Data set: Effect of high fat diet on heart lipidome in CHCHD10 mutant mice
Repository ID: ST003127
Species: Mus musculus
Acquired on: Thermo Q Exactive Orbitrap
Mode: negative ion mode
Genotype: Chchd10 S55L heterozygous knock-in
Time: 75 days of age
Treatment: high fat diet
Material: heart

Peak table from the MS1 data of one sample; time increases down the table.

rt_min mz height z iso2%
0.14 231.9320 2.7e5 - -
0.14 362.8760 1.4e5 - -
0.14 834.5311 9.7e4 1 -
0.14 836.5451 6.9e4 1 -
0.16 494.7908 1.1e5 - -
0.16 465.7874 9.0e4 - -
0.16 656.7161 8.2e4 - -
0.16 348.8598 7.1e4 - -
0.16 496.7912 6.1e4 1 46
0.18 249.9785 4.1e5 1 -
0.18 235.9265 3.7e5 1 -
0.18 225.8978 1.1e5 - -
0.18 239.9498 1.0e5 - -
0.18 252.9168 6.3e4 - -
0.18 266.9689 6.1e4 - -
0.18 239.9035 5.4e4 - -
0.20 338.8594 1.6e5 - -
0.20 486.7888 7.7e4 - -
0.23 232.7642 2.0e5 - -
0.23 234.7618 1.4e5 - -
0.23 484.7902 1.2e5 - -
0.23 230.7666 1.1e5 - -
0.23 558.7183 5.4e4 1 61
0.23 236.7594 5.1e4 - -
0.27 336.8593 4.6e5 1 -
0.27 307.8565 2.3e5 - -
0.27 353.8493 1.4e5 - -
0.27 482.7903 1.1e5 - -
0.27 326.8305 1.1e5 1 34
0.27 207.9188 8.9e4 - -
0.27 324.8467 8.1e4 - -
0.27 453.7871 6.8e4 - -
0.27 468.8178 6.8e4 - -
0.27 355.8499 6.7e4 - -
0.27 334.8642 6.3e4 - -
0.27 478.7774 4.9e4 1 50
0.29 554.7204 9.4e4 1 89
0.29 308.8649 5.5e4 - -
0.29 340.8544 5.5e4 - -
0.31 466.8173 1.2e5 - -
